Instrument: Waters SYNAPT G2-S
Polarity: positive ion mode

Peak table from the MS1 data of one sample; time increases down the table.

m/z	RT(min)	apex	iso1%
451.362	8.77	4.6e3	-
424.363	8.77	3.6e3	-
313.214	8.77	8.7e2	-
737.266	8.77	4.8e2	-
239.148	8.77	4.4e2	-
378.329	8.77	4.0e2	-
341.266	8.79	5.0e3	23
319.284	8.79	3.2e3	-
357.240	8.79	2.2e3	-
151.097	8.79	2.0e3	-
133.086	8.79	1.3e3	-
195.123	8.79	1.3e3	-
385.292	8.79	9.6e2	-
177.112	8.79	5.5e2	-
574.397	8.79	4.6e2	-
737.255	8.79	4.5e2	-
395.207	8.79	3.7e2	-
530.368	8.80	5.6e2	-
300.290	8.84	1.6e3	-
336.251	8.84	1.3e3	-
367.245	8.86	9.3e2	-
377.266	8.86	3.7e2	-
393.240	8.86	3.6e2	-
427.243	8.87	1.3e3	-
443.218	8.87	7.6e2	-
754.529	8.87	6.5e2	53
798.557	8.87	5.4e2	-
305.246	8.87	4.5e2	-
658.509	8.90	1.1e3	-
710.501	8.90	8.1e2	-
818.599	8.90	7.1e2	-
908.700	8.90	6.7e2	-
556.412	8.90	3.7e2	-
393.298	8.90	3.3e2	-
397.378	8.92	2.0e3	-
730.565	8.92	1.4e3	23
638.384	8.92	4.3e2	61
311.256	8.94	6.2e3	18
161.060	8.94	1.6e3	-
768.546	8.94	8.2e2	46
327.230	8.94	7.5e2	-
812.572	8.94	3.9e2	65
340.394	8.95	1.8e3	-
790.586	8.95	1.5e3	31
724.519	8.95	9.9e2	-
680.496	8.95	9.3e2	40
601.438	8.95	4.5e2	-
307.262	8.95	3.7e2	-
306.279	8.95	3.6e2	-
835.619	8.95	3.4e2	-
953.735	8.95	3.3e2	-
746.561	8.97	1.7e3	51
636.467	8.97	6.9e2	31
663.464	8.97	3.8e2	-
350.252	8.97	3.4e2	-
702.535	8.99	2.4e3	41
506.314	8.99	5.2e2	-
386.398	8.99	5.1e2	-
818.611	8.99	3.9e2	-
658.509	9.00	3.1e3	32
427.243	9.00	1.7e3	-
549.411	9.00	6.8e2	-
565.394	9.00	3.5e2	-
570.457	9.02	6.1e3	33
256.264	9.02	4.2e3	-
614.483	9.02	3.3e3	41
377.171	9.02	8.4e2	-
682.509	9.02	5.2e2	-
411.393	9.02	5.1e2	42
391.282	9.02	3.2e2	-
482.405	9.04	5.8e3	32
465.378	9.04	2.0e3	-
466.379	9.04	1.1e3	-
908.703	9.04	1.0e3	56
457.294	9.04	4.1e2	-
717.568	9.04	3.8e2	-
642.477	9.04	3.7e2	-
591.216	9.04	3.6e2	-
644.490	9.04	3.5e2	-
438.378	9.06	4.1e3	24
896.465	9.06	3.0e3	36
355.283	9.06	2.6e3	14
333.300	9.06	1.9e3	-
151.097	9.06	1.5e3	-
371.256	9.06	1.5e3	-
327.100	9.06	1.2e3	-
415.282	9.06	1.1e3	-
171.138	9.06	1.1e3	-
133.086	9.06	1.0e3	-
459.308	9.06	9.8e2	-
195.123	9.06	9.3e2	-
441.262	9.06	9.1e2	-
443.336	9.06	7.5e2	-
598.452	9.06	4.7e2	-
283.174	9.06	3.8e2	-
311.126	9.07	1.0e3	-
741.228	9.07	7.8e2	-
343.074	9.07	6.6e2	-
838.660	9.07	6.0e2	-
301.074	9.07	5.0e2	-
788.605	9.09	1.2e3	-
788.619	9.09	6.9e2	-
440.336	9.09	5.2e2	-
225.113	9.09	3.4e2	-
792.589	9.11	5.1e3	52
279.093	9.11	2.0e3	-
732.509	9.11	1.1e3	-
282.281	9.11	8.9e2	-
429.260	9.11	8.5e2	-
819.607	9.11	6.0e2	-
236.167	9.11	5.5e2	-
510.400	9.11	5.1e2	-
818.359	9.11	4.9e2	-
425.411	9.11	4.0e2	-
395.206	9.12	1.0e3	-
325.212	9.12	8.5e2	-
550.430	9.12	7.5e2	-
544.458	9.12	7.0e2	-
327.252	9.12	5.5e2	-
516.424	9.12	5.4e2	-
839.661	9.12	5.3e2	-
484.254	9.12	5.2e2	-
830.551	9.12	4.6e2	-
865.666	9.12	4.5e2	-
703.546	9.12	4.2e2	-
494.350	9.12	3.3e2	-
864.676	9.14	1.6e3	-
688.489	9.14	9.6e2	-
489.287	9.14	6.7e2	-
451.303	9.14	5.9e2	-
457.289	9.14	5.3e2	-
376.318	9.14	5.2e2	-
463.299	9.14	3.4e2	-
909.704	9.17	7.7e2	-
522.383	9.17	6.3e2	-
311.256	9.17	5.5e2	-
335.126	9.17	4.9e2	-
194.118	9.17	3.8e2	-
337.104	9.17	3.7e2	-
150.113	9.17	3.4e2	-
605.385	9.17	3.2e2	-
325.271	9.19	2.5e3	-
455.342	9.19	4.9e2	-
865.682	9.20	8.7e2	39
832.595	9.20	8.0e2	52
794.634	9.20	7.0e2	-
568.439	9.20	6.6e2	-
575.104	9.20	5.1e2	-
199.180	9.20	4.1e2	-
841.573	9.20	3.8e2	-
313.272	9.20	3.6e2	-
280.097	9.20	3.3e2	-
760.577	9.22	2.1e3	42
788.573	9.22	1.6e3	23
804.605	9.22	1.4e3	-
489.209	9.22	9.9e2	30
441.320	9.22	9.5e2	-
495.352	9.22	5.7e2	26
821.662	9.22	5.0e2	-
424.281	9.22	3.9e2	-
575.243	9.22	3.8e2	-
794.607	9.22	3.6e2	-
481.311	9.22	3.3e2	-
716.552	9.24	3.7e3	57
700.519	9.24	2.8e3	37
744.544	9.24	2.0e3	55
381.276	9.24	2.0e3	-
846.654	9.24	1.5e3	49
397.249	9.24	7.0e2	-
815.569	9.24	6.7e2	-
672.526	9.26	5.3e3	43
858.613	9.26	2.6e3	35
656.493	9.26	2.6e3	40
283.263	9.26	2.4e3	14
815.587	9.26	1.8e3	39
902.643	9.26	1.8e3	36
537.357	9.26	5.7e2	-
621.360	9.26	5.0e2	-
618.422	9.26	3.7e2	-
485.346	9.26	3.5e2	-
545.341	9.26	3.4e2	-
628.499	9.27	6.0e3	31
814.587	9.27	4.6e3	44
612.467	9.27	1.8e3	47
573.397	9.27	1.3e3	-
529.373	9.27	1.1e3	-
589.368	9.27	8.0e2	-
551.414	9.27	7.9e2	-
677.426	9.27	7.3e2	-
568.447	9.27	6.5e2	-
946.670	9.27	5.6e2	48
355.153	9.27	4.6e2	-
577.333	9.27	4.5e2	-
795.637	9.27	4.4e2	-
952.734	9.27	4.1e2	-
228.202	9.27	3.6e2	-
661.450	9.27	3.3e2	-
847.647	9.27	3.2e2	-
770.561	9.29	6.6e3	46
540.446	9.29	6.2e3	30
584.472	9.29	5.6e3	25
425.410	9.29	2.0e3	33
250.178	9.29	1.1e3	-
556.404	9.29	1.0e3	-
791.494	9.29	9.9e2	53
633.397	9.29	7.3e2	39
266.172	9.29	5.7e2	-
362.301	9.29	5.2e2	-
753.530	9.29	4.5e2	-
605.404	9.29	4.1e2	-
835.514	9.29	4.1e2	-
859.607	9.29	3.9e2	-
817.662	9.29	3.9e2	-
483.220	9.29	3.5e2	-
496.419	9.31	6.3e3	-
511.359	9.31	1.5e3	37
747.463	9.31	1.5e3	49
550.431	9.31	8.8e2	-
775.516	9.31	6.0e2	-
841.580	9.31	4.7e2	70
311.292	9.31	4.3e2	-
387.099	9.31	3.9e2	-
527.333	9.31	3.7e2	-
689.526	9.31	3.2e2	-
309.279	9.32	4.9e3	27
435.368	9.32	4.2e3	-
555.386	9.32	3.9e3	57
615.385	9.32	3.7e3	24
594.457	9.32	3.6e3	35
347.316	9.32	3.3e3	-
452.394	9.32	3.0e3	-
369.297	9.32	2.7e3	-
325.271	9.32	2.7e3	22
577.431	9.32	2.5e3	18
659.411	9.32	2.5e3	37
571.360	9.32	1.9e3	29
151.097	9.32	1.8e3	-
703.440	9.32	1.7e3	43
665.484	9.32	1.4e3	47
533.405	9.32	1.3e3	26
133.086	9.32	1.1e3	-
687.463	9.32	9.4e2	-
371.126	9.32	8.0e2	-
709.509	9.32	6.8e2	45
731.491	9.32	6.7e2	-
239.148	9.32	4.4e2	-
733.535	9.32	3.8e2	-
173.079	9.32	3.7e2	-
455.335	9.32	3.3e2	-
599.411	9.34	3.3e3	48
621.456	9.34	2.4e3	37
643.438	9.34	2.2e3	-
820.651	9.34	1.6e3	47
473.302	9.34	7.4e2	34
350.255	9.34	5.0e2	-
335.168	9.36	5.0e2	-
473.311	9.36	4.4e2	-
217.105	9.36	4.0e2	-
377.327	9.36	3.5e2	-
215.126	9.36	3.5e2	-
469.351	9.38	4.9e2	-
771.556	9.38	4.8e2	-
561.358	9.38	3.3e2	-
839.663	9.38	3.3e2	-
107.070	9.38	3.2e2	-
658.515	9.39	3.4e2	-
904.692	9.41	1.4e3	30
905.685	9.41	5.0e2	-
638.395	9.41	3.9e2	-
759.571	9.41	3.7e2	-
313.215	9.41	3.6e2	-
831.688	9.41	3.3e2	-
549.412	9.44	1.7e3	40
516.426	9.44	1.6e3	-
327.253	9.44	1.5e3	-
544.455	9.44	1.1e3	42
415.152	9.44	1.0e3	-
133.064	9.44	8.4e2	-
865.681	9.44	8.0e2	-
297.240	9.44	7.6e2	-
670.513	9.44	7.6e2	-
801.692	9.44	6.4e2	50
660.471	9.44	6.3e2	-
829.719	9.44	5.7e2	-
399.180	9.44	5.1e2	-
796.738	9.44	5.0e2	60
551.502	9.44	5.0e2	-
813.692	9.44	4.7e2	-
836.770	9.44	4.5e2	-
794.722	9.44	4.3e2	-
871.715	9.44	4.2e2	-
829.667	9.44	4.2e2	-
668.620	9.44	4.1e2	-
850.784	9.44	4.0e2	66
859.709	9.44	4.0e2	-
488.395	9.44	3.9e2	-
790.643	9.44	3.8e2	-
817.673	9.44	3.7e2	-
811.756	9.44	3.6e2	-
855.682	9.44	3.6e2	-
827.710	9.44	3.5e2	-
149.023	9.44	3.5e2	-
869.699	9.44	3.4e2	-
357.240	9.46	7.5e2	-
439.425	9.46	7.5e2	-
843.680	9.46	6.2e2	-
794.641	9.46	4.9e2	56
733.542	9.46	4.5e2	-
677.509	9.46	4.3e2	-
594.367	9.46	4.2e2	-
855.737	9.46	4.0e2	-
808.737	9.46	4.0e2	-
665.421	9.46	3.9e2	-
706.510	9.46	3.8e2	-
823.311	9.46	3.7e2	-
402.357	9.46	3.7e2	-
831.673	9.46	3.6e2	-
688.521	9.46	3.5e2	-
439.192	9.46	3.5e2	-
815.570	9.46	3.4e2	-
839.284	9.46	3.2e2	-
319.284	9.47	1.7e3	-
443.204	9.47	1.1e3	-
503.206	9.47	1.1e3	-
341.266	9.47	8.0e2	-
357.148	9.47	6.0e2	-
313.274	9.47	5.4e2	-
421.224	9.47	4.5e2	-
663.455	9.47	4.5e2	-
841.668	9.47	4.4e2	-
187.126	9.47	3.5e2	-
308.207	9.47	3.4e2	-
853.724	9.47	3.2e2	68
818.617	9.49	1.3e3	41
487.230	9.49	1.1e3	-
459.178	9.49	1.1e3	-
814.578	9.49	9.7e2	-
531.255	9.49	8.5e2	-
385.292	9.49	8.5e2	-
401.266	9.49	8.4e2	-
519.180	9.49	6.1e2	-
373.121	9.49	5.5e2	-
380.336	9.49	5.4e2	-
411.308	9.49	5.3e2	-
816.655	9.49	4.5e2	-
361.369	9.49	4.1e2	-
689.523	9.49	3.9e2	71
717.567	9.49	3.9e2	-
822.754	9.49	3.9e2	-
665.492	9.49	3.8e2	-
703.493	9.49	3.5e2	-
479.334	9.49	3.3e2	-
783.598	9.49	3.2e2	-
363.310	9.51	2.4e3	-
774.592	9.51	1.6e3	26
600.468	9.51	1.5e3	35
465.318	9.51	1.1e3	-
547.230	9.51	1.1e3	34
644.492	9.51	9.6e2	35
481.291	9.51	6.9e2	-
750.607	9.51	6.4e2	-
705.504	9.51	5.6e2	-
645.459	9.51	5.1e2	-
688.512	9.51	4.4e2	-
897.732	9.51	3.8e2	-
665.387	9.51	3.7e2	-
337.106	9.51	3.6e2	-
291.140	9.51	3.3e2	-
686.541	9.52	2.4e3	-
556.440	9.52	2.3e3	40
730.566	9.52	1.6e3	44
445.292	9.52	7.7e2	-
680.491	9.52	5.7e2	30
429.318	9.52	5.6e2	-
689.532	9.52	5.5e2	51
550.342	9.52	4.7e2	48
636.474	9.52	4.5e2	-
738.561	9.52	4.1e2	-
563.200	9.52	3.9e2	-
512.414	9.54	3.8e3	39
468.389	9.54	2.9e3	29
642.514	9.54	2.8e3	-
424.363	9.54	1.7e3	26
407.336	9.54	1.4e3	-
284.295	9.54	1.3e3	-
777.541	9.54	1.1e3	-
591.257	9.54	9.7e2	-
451.362	9.54	9.5e2	-
445.263	9.54	7.8e2	-
679.435	9.54	7.8e2	-
575.280	9.54	6.5e2	-
473.346	9.54	6.3e2	-
845.694	9.54	5.9e2	-
797.559	9.54	5.1e2	78
619.307	9.54	4.5e2	-
517.369	9.54	4.3e2	-
198.991	9.54	3.5e2	-
461.197	9.54	3.3e2	-
753.529	9.54	3.2e2	-
598.489	9.56	3.3e3	-
